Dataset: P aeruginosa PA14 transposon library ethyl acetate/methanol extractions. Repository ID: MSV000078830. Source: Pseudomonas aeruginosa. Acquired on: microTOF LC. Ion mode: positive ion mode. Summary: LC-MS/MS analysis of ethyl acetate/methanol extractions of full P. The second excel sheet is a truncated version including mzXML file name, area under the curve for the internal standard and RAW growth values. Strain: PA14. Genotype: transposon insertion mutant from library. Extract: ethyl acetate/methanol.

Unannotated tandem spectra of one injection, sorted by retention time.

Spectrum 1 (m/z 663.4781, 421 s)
327.0833 9
383.1418 29
384.1476 10
439.2042 57
440.2064 11
495.2660 100
496.2695 33
497.2708 5
551.3264 76
552.3312 32
553.3264 7
607.3895 28
608.3946 15
609.3876 4

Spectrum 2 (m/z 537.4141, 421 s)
212.1292 28
258.1472 49
260.1686 39
276.1572 41
286.1851 100
369.2218 36
370.2175 45
495.3083 41
497.3288 34
499.3066 25
505.3922 26

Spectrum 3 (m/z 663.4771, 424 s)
327.0823 8
328.0816 5
383.1402 33
384.1404 8
439.2036 63
440.2031 16
495.2679 100
496.2720 23
497.2708 6
551.3290 83
552.3326 23
553.3421 5
607.3917 28
608.3900 11

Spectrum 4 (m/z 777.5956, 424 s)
114.0388 44
114.1001 74
261.1666 38
286.1708 60
286.3218 64
328.0905 44
383.1347 48
395.3320 72
493.2715 40
495.2653 100
496.2630 68
538.4271 46

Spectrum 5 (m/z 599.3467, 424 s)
145.1229 75
260.1751 78
287.1744 100
319.9789 100
505.2916 61
506.2950 67
557.4492 69
597.4651 61

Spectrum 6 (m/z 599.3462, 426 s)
186.1575 52
260.1581 100
261.1768 85
288.1906 63
314.2125 46
314.3486 48
450.3501 50
463.2642 43

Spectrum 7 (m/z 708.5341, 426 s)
258.1572 13
383.1442 22
420.3651 14
439.1998 54
440.2056 16
495.2674 78
496.2639 25
551.3292 60
552.3247 22
607.3890 100
608.3992 32
663.4580 60
664.4329 15
705.4880 30

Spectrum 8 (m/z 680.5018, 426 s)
133.0829 10
165.0924 10
383.1522 15
439.2026 86
440.2043 14
495.2640 93
496.2685 30
551.3267 62
552.3386 22
553.3333 11
607.3856 100
608.3922 32
663.4561 37
664.4672 26

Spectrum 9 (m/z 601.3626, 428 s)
246.1649 11
260.1690 10
292.1869 11
309.1344 13
380.2962 13
395.1807 12
537.4173 11
598.4371 11
599.3231 100

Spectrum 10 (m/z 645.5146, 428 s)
260.1690 13
290.1965 5
314.2364 7
325.2457 6
553.3345 5
601.3398 100
602.3441 43
603.3412 15
641.9016 7
642.4177 5
643.0001 6
643.4042 5

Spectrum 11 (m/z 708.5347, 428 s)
383.1554 31
439.2059 33
440.2013 27
495.2670 100
496.2705 36
497.2670 15
551.3319 84
552.3307 21
607.3911 66
609.3914 14
663.4548 27
664.4668 15
665.4729 11
705.4848 11

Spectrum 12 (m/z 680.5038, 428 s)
332.9114 13
383.1374 18
384.1490 16
439.2026 71
440.2084 13
495.2684 100
496.2717 46
551.3252 99
552.3288 40
607.3887 91
608.3966 33
609.3799 12
663.4531 20
664.4604 19

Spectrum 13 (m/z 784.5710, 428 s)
118.1387 8
122.1002 100
123.0962 14
125.0966 8
189.0213 5
400.2907 5
415.2979 6
439.2345 4
495.2745 12
496.2699 5
506.3534 6
518.3712 6
551.3273 10
607.4091 12

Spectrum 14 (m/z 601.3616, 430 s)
97.1048 30
159.1049 37
206.1209 31
240.1430 30
257.0643 40
260.1700 33
288.2033 76
505.2710 47
506.2982 40
516.4306 50
537.3956 49
598.9092 47
599.3317 100

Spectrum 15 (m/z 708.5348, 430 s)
383.1517 13
439.2054 48
440.2047 12
495.2678 80
496.2622 13
551.3315 100
552.3312 16
607.3869 77
608.3902 39
644.7172 7
663.4633 31
664.4610 14
665.4839 7
687.4485 8

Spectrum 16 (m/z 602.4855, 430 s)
168.0053 39
193.0923 49
262.1684 47
287.6841 69
288.1799 63
328.1848 47
349.2743 57
379.2544 47
505.2768 47
537.4056 100
538.4452 41
599.3315 63
599.4490 100
599.9485 65

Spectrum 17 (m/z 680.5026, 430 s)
260.1700 8
261.1732 8
288.2033 12
312.2523 9
383.1379 22
439.2127 36
495.2675 100
496.2800 24
551.3283 39
552.3253 26
607.3944 55
608.4083 20
663.4479 18
664.4614 8

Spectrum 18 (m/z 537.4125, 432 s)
95.0863 54
149.1357 37
155.1099 42
185.0900 48
196.1147 31
224.1404 40
229.1396 55
260.1589 58
277.1755 34
286.1768 72
380.2343 51
415.4931 36
485.9111 39
535.3958 100

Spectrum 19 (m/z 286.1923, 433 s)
105.0496 9
117.0674 12
146.0642 36
174.0561 17
175.0695 31
176.0755 8
177.0795 9
186.0587 100
187.0724 7
188.0720 25
198.0923 9
200.0768 11
202.0927 14
284.2971 9

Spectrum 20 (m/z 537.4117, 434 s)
186.0441 51
198.1989 49
257.0927 63
260.1678 100
271.2005 61
277.1740 51
304.1929 61
307.1571 63
319.1804 58
325.1062 65
369.2160 58
451.3099 58
534.3661 54
535.3347 70

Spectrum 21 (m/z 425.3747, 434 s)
81.0643 5
203.1467 4
213.1695 4
226.2194 3
337.2033 4
350.2128 6
391.2600 6
407.0760 4
407.2885 10
408.3089 9
423.3239 100
423.4501 5

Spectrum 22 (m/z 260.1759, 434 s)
104.0510 19
105.0611 18
124.1142 17
146.0642 40
147.0732 50
159.0660 17
164.0536 16
173.0811 14
175.0633 100
188.0718 17
189.0762 28
196.1672 18
200.0968 18
258.1513 25

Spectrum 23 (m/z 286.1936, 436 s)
146.0659 29
147.0706 15
148.0782 7
158.0681 9
159.0714 10
174.0502 12
175.0624 73
176.0742 19
186.0573 100
188.0714 41
189.0731 10
200.0788 13
201.0808 7
202.0901 21

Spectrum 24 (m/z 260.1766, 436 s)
146.0621 23
147.0691 15
148.0746 7
158.0601 10
172.0764 7
173.0812 17
174.0552 8
175.0636 100
176.0710 11
186.0593 15
187.0540 7
188.0753 14
201.0808 11
216.0923 8

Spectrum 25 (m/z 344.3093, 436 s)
123.1221 12
132.0845 19
175.0658 21
188.0840 10
216.1294 13
238.1991 15
258.1814 11
287.1954 11
292.9924 12
301.1436 11
314.2472 18
328.2661 100
329.2711 95
339.3722 11

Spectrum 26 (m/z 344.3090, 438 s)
174.0886 11
175.0655 9
189.1456 13
230.1426 10
231.1590 12
232.1776 11
244.1715 12
245.1943 8
266.1956 10
272.1561 13
314.2484 27
317.2357 10
328.2676 100
329.2753 76

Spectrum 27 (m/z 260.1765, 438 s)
133.0530 8
146.0587 14
147.0691 23
148.0779 9
159.0685 9
160.0695 8
175.0648 100
176.0674 22
186.0629 14
187.0596 8
188.0770 20
198.0910 8
247.1344 6
258.1518 22

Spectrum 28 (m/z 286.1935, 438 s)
132.0331 12
144.0847 18
146.0589 32
147.0682 14
174.0633 16
175.0648 93
176.0783 10
184.0733 15
186.0548 100
187.0594 22
188.0782 16
190.0934 11
200.0712 34
201.0805 11

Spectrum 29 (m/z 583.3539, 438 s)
177.1207 46
184.1188 46
224.8838 36
245.0746 41
284.1677 100
290.6835 47
302.1805 53
303.1928 39
314.2458 36
481.3103 37
497.2788 41
498.2888 43
563.3314 39
569.3228 50

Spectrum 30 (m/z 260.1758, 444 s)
121.0588 14
133.0534 13
146.0571 12
147.0763 33
162.0562 11
173.0730 14
175.0660 100
176.0795 15
177.0730 16
187.0629 23
188.0758 18
189.0646 13
258.1468 13

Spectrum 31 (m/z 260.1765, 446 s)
130.0712 13
146.0597 27
147.0627 14
159.0561 20
161.0478 13
174.0645 20
175.0644 100
176.0632 13
188.0702 35
200.0708 13
202.0863 12
212.2411 17
216.0934 15
219.0926 16

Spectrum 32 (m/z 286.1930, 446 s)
145.0542 15
159.0641 15
162.0605 21
172.0773 16
174.0613 14
175.0661 88
176.0727 40
186.0543 100
187.0579 34
188.0675 28
200.0735 17
203.0867 32
240.1422 13
284.3286 13

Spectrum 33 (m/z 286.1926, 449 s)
130.0638 11
146.0584 19
147.0669 9
160.0865 11
174.0559 12
175.0666 100
176.0883 14
186.0582 76
187.0674 14
188.0718 18
202.0907 9
214.0927 14
242.1809 10
284.2015 9

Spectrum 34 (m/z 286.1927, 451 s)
102.0968 12
115.0550 13
146.0608 19
147.0599 13
159.0633 16
172.0764 46
174.0552 15
175.0640 100
176.0708 17
186.0576 29
188.0716 43
189.0816 18
201.0808 16
216.1391 17

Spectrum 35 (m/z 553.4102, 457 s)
263.2044 6
312.1750 4
313.1826 100
314.1875 14
315.1823 3
550.6249 3
551.6230 7

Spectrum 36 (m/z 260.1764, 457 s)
65.0250 23
133.0578 19
147.0673 41
172.0809 19
174.0508 23
175.0676 100
176.0713 49
186.0548 59
187.0960 21
188.0671 27
192.0740 17
196.1054 16
230.1243 21
245.1456 21

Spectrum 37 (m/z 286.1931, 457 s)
146.0626 17
147.0758 14
159.0677 12
160.0783 22
174.0530 26
175.0656 68
184.0803 12
186.0580 100
187.0632 13
188.0683 35
198.0951 22
202.0916 17
216.1023 12
270.1736 12

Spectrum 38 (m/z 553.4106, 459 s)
263.1984 4
264.2012 4
313.1837 100
314.1872 14
315.1891 3
550.6271 10

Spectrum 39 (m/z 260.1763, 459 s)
147.0722 8
156.0877 8
158.0607 7
159.0720 8
161.0800 7
175.0644 100
175.1508 9
176.0826 8
186.0910 11
188.0818 13
189.0739 7
200.1067 6
257.9734 6
258.1577 17

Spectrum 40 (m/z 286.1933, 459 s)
146.0630 27
147.0692 29
159.0720 32
174.0559 40
175.0644 100
180.0860 16
186.0583 95
187.0634 20
188.0727 31
189.0794 18
192.0742 14
198.0921 14
199.0981 13
201.0726 13

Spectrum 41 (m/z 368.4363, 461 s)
111.1248 83
130.1589 100
201.0825 74
231.2097 83
312.3293 89
366.4119 43

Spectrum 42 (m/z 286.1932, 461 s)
79.0576 21
146.0605 58
147.0728 16
158.0675 17
173.0910 19
174.0546 17
175.0672 100
186.0603 88
187.0643 43
188.0746 42
190.0839 17
198.0930 13
202.0870 17
284.3317 23

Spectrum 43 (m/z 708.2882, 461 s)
315.0630 9
317.0444 11
333.0650 10
383.0876 13
417.1196 10
435.1324 10
477.1571 11
651.2101 22
653.1940 11
667.2447 100
668.2458 26
669.2378 62
670.2324 16
685.2466 8

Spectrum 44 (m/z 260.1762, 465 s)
130.0784 14
147.0723 14
158.0608 23
175.0683 100
176.0692 23
186.0797 26
187.0635 18
188.0734 23
258.1578 20

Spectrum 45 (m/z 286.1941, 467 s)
147.0641 14
158.0653 13
159.0717 9
174.0560 46
175.0671 94
176.0711 13
186.0566 100
187.0590 20
188.0756 19
196.1141 12
199.0977 13
260.1272 9
273.1674 13
284.2224 11

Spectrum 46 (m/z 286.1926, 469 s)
147.0719 49
158.0764 17
162.0518 23
172.0851 14
174.0440 25
175.0672 74
186.0594 100
187.0661 32
188.0716 42
190.0827 17
198.0917 26
200.1127 34
202.0893 24
230.1241 28

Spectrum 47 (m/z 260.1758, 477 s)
102.0519 13
104.0512 12
118.0691 10
147.0686 28
159.0675 12
175.0664 100
186.0661 10
188.0746 20
190.0826 10
200.1152 13
217.0989 17
258.1468 15

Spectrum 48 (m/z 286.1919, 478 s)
130.0707 20
146.0630 42
168.0785 18
170.1008 17
175.0648 88
185.0893 16
186.0587 100
187.0630 18
188.0769 42
189.0733 23
200.0770 36
201.0811 24
227.2036 19
272.1990 24

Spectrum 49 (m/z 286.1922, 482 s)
146.0693 15
147.0815 15
160.0704 14
170.0682 13
172.0690 18
174.0595 14
175.0672 82
186.0573 100
187.0637 13
188.0689 15
189.0741 18
196.0880 11
200.0799 10
284.3369 20

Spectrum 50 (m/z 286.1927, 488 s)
146.0620 25
147.0784 18
158.0614 20
159.0646 40
174.0734 21
175.0650 100
184.0774 49
186.0560 73
187.0642 18
188.0717 72
201.0914 22
202.0846 19
284.1919 20
284.3041 23

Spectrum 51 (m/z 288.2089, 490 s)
118.0630 15
147.0728 24
162.0448 13
174.0589 23
175.0652 100
176.0722 10
186.0580 61
187.0643 17
188.0769 34
189.0922 10
201.1006 9
202.1142 13
214.0812 15
286.1841 63

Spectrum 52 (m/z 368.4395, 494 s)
324.3139 100

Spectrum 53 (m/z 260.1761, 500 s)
148.0702 27
175.0647 100
176.0535 20
177.0444 30
189.0815 23
232.1678 20
240.2591 24

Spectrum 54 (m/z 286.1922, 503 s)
130.0776 8
146.0779 8
147.0714 10
174.0587 10
175.0653 100
180.0850 8
186.0591 27
187.0624 8
188.0750 15
189.0728 8
198.0864 11
202.0850 22
269.1363 8
284.3269 12

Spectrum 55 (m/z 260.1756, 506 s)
93.0585 18
118.0692 11
143.0724 9
147.0648 45
148.0748 13
159.0656 11
174.0641 10
175.0632 100
176.0712 15
186.0764 14
188.0728 22
232.1398 11
238.0424 8
258.1570 12

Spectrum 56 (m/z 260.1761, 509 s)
130.0636 13
146.0668 17
147.0727 49
148.0708 14
172.0768 12
174.0893 11
175.0660 100
176.0680 13
187.0545 12
188.0728 21
200.0958 12
204.1023 13
215.1195 12
258.1540 18

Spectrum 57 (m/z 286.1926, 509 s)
96.0894 13
159.0695 24
172.0804 13
174.0557 14
175.0647 100
176.0653 26
184.0764 13
185.0846 13
186.0582 79
188.0728 38
189.0806 22
198.0889 17
228.9461 20
284.1582 14

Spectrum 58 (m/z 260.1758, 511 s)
130.0346 12
146.0649 22
147.0712 72
158.0606 15
159.0719 13
162.0601 9
175.0671 100
176.0713 15
186.0569 18
187.0981 15
188.0748 65
189.0934 11
198.1009 14
199.0979 9

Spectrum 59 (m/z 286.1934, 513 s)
146.0616 36
147.0725 10
158.0610 8
162.0606 14
172.0774 13
175.0652 98
176.0633 8
177.0712 7
186.0578 100
187.0665 7
188.0711 13
240.2412 10
241.8244 7
268.1771 8
